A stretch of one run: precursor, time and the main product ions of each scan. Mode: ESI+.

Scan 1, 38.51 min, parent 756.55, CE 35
Ion m/z	Rel. Int.
317.43	0.036
441.38	0.180
473.01	0.098
478.16	0.436
491.41	0.049
496.42	0.418
500.38	1.000
518.31	0.052
526.09	0.059
573.34	0.147
594.43	0.072
615.43	0.038
666.04	0.072
674.29	0.152
689.29	0.188
713.47	0.068

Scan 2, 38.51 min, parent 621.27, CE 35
Ion m/z	Rel. Int.
529.18	0.023
533.23	0.053
561.23	1.000
562.22	0.059
589.19	0.099
593.24	0.301
594.36	0.022

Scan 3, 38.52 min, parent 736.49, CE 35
Ion m/z	Rel. Int.
595.37	1.000

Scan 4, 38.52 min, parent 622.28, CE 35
Ion m/z	Rel. Int.
534.34	0.048
561.37	0.203
562.25	1.000
563.33	0.027
589.65	0.034
590.31	0.080
593.43	0.050
594.35	0.296

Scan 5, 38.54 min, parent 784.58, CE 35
Ion m/z	Rel. Int.
250.48	0.207
453.09	0.417
453.84	0.030
500.40	0.118
502.41	1.000
503.30	0.070
504.44	0.496
520.17	0.177
522.59	0.084
553.25	0.554
599.58	0.058
601.46	0.353
643.46	0.317
650.29	0.075
679.45	0.072
713.32	0.151
767.19	0.104

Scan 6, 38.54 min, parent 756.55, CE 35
Ion m/z	Rel. Int.
305.41	0.065
478.47	1.000
496.04	0.955
500.30	0.888
573.82	0.080
577.52	0.241
601.51	0.092
609.50	0.031
710.60	0.227
728.45	0.244
738.44	0.142

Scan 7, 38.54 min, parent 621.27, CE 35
Ion m/z	Rel. Int.
529.23	0.021
533.25	0.051
561.22	1.000
562.21	0.051
589.18	0.097
593.26	0.298
594.33	0.024

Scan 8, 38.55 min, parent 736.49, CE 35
Ion m/z	Rel. Int.
595.37	1.000

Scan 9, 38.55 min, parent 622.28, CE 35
Ion m/z	Rel. Int.
488.14	0.021
530.30	0.022
534.35	0.049
561.39	0.183
562.25	1.000
563.28	0.044
590.25	0.098
593.39	0.050
594.27	0.327

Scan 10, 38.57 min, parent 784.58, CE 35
Ion m/z	Rel. Int.
443.42	0.084
478.08	0.171
502.24	0.350
504.48	1.000
522.49	0.584
599.52	0.437
601.60	0.108
642.30	0.242

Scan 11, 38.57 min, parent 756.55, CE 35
Ion m/z	Rel. Int.
317.13	0.125
478.37	0.259
496.31	0.572
500.42	1.000
518.25	0.141
573.18	0.195
579.75	0.180
599.01	0.290
615.54	0.076
710.09	0.211
733.36	0.162
739.96	0.243

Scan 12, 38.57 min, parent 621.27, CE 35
Ion m/z	Rel. Int.
529.25	0.022
533.25	0.047
561.25	1.000
562.25	0.054
589.19	0.102
593.28	0.278
594.23	0.020

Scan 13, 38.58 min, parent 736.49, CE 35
Ion m/z	Rel. Int.
595.39	1.000

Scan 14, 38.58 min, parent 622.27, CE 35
Ion m/z	Rel. Int.
534.31	0.032
562.18	1.000
563.30	0.035
590.20	0.094
594.17	0.283

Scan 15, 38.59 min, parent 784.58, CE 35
Ion m/z	Rel. Int.
318.27	0.043
387.61	0.204
446.38	0.118
453.21	0.165
502.40	0.924
504.38	0.837
520.17	0.231
522.24	0.096
539.40	0.037
546.56	0.130
553.42	1.000
599.57	0.120
601.76	0.208
622.68	0.079
643.59	0.372
748.54	0.031

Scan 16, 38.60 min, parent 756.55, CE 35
Ion m/z	Rel. Int.
418.97	0.242
478.37	0.780
496.36	1.000
500.32	0.796
503.35	0.132
518.10	0.208
518.70	0.211
573.45	0.174
584.37	0.205
599.07	0.120
600.51	0.288
616.95	0.297
664.43	0.375
754.77	0.212

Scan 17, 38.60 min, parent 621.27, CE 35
Ion m/z	Rel. Int.
529.13	0.023
533.33	0.048
561.23	1.000
562.22	0.069
589.20	0.091
593.25	0.292
594.38	0.026

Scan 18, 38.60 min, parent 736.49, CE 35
Ion m/z	Rel. Int.
595.33	1.000

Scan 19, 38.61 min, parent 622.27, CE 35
Ion m/z	Rel. Int.
530.01	0.025
534.32	0.049
561.47	0.206
562.30	1.000
563.28	0.036
590.23	0.107
593.25	0.027
594.32	0.308

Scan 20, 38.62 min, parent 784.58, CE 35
Ion m/z	Rel. Int.
318.43	0.367
443.26	0.080
448.55	0.073
453.43	0.352
470.24	0.208
502.54	0.313
504.15	1.000
504.78	0.312
520.42	0.668
522.18	0.159
583.61	0.150
600.14	0.120
601.43	0.121
643.49	0.379
725.22	0.084
756.99	0.109
766.57	0.334

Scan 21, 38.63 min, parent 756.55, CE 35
Ion m/z	Rel. Int.
478.39	0.552
496.29	0.629
500.25	1.000
573.55	0.135
575.55	0.091
594.33	0.196
596.55	0.068
598.85	0.182
737.67	0.141

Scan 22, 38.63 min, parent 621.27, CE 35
Ion m/z	Rel. Int.
487.23	0.020
529.27	0.021
533.26	0.048
561.22	1.000
562.19	0.069
589.24	0.096
593.23	0.285
594.30	0.022

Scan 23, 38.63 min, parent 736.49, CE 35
Ion m/z	Rel. Int.
595.41	1.000

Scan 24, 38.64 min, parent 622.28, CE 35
Ion m/z	Rel. Int.
488.20	0.020
534.24	0.042
561.39	0.220
562.23	1.000
563.32	0.028
589.50	0.026
590.26	0.101
593.41	0.061
594.26	0.289

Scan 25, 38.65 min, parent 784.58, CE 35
Ion m/z	Rel. Int.
446.53	0.070
453.23	0.148
500.60	0.022
502.25	1.000
502.95	0.155
504.53	0.344
520.73	0.207
522.18	0.360
573.26	0.065
599.27	0.058
601.58	0.149
643.40	0.160
733.77	0.055

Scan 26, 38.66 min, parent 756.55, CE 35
Ion m/z	Rel. Int.
329.35	0.194
478.11	0.306
496.30	0.617
499.67	0.039
500.42	1.000
520.15	0.101
530.46	0.141
573.03	0.159
596.59	0.041
615.59	0.177
637.33	0.185
694.70	0.049
738.24	0.036

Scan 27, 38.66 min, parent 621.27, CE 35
Ion m/z	Rel. Int.
529.14	0.022
533.28	0.053
561.26	1.000
562.33	0.088
589.18	0.103
593.29	0.275
594.39	0.020

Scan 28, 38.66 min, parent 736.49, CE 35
Ion m/z	Rel. Int.
595.38	1.000

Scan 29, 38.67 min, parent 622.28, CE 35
Ion m/z	Rel. Int.
530.09	0.021
534.27	0.049
561.44	0.144
562.26	1.000
563.21	0.032
590.18	0.111
593.38	0.025
594.31	0.278

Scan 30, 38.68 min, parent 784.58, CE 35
Ion m/z	Rel. Int.
349.82	0.587
502.24	1.000
504.37	0.833
520.30	0.640
522.40	0.802
553.45	0.543
599.50	0.080
600.96	0.122
671.26	0.094
726.99	0.406
740.63	0.117
748.30	0.060
766.28	0.094

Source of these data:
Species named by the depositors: Spinacia oleracea
Acquired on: LTQ-FT (Thermo Fisher Scientific)
Sample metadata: organism: Spinacia oleracea; tissue: leaf; cultivar: Wasesaradaakari
Project: Comparison of leaf metabolites among spinach varieties
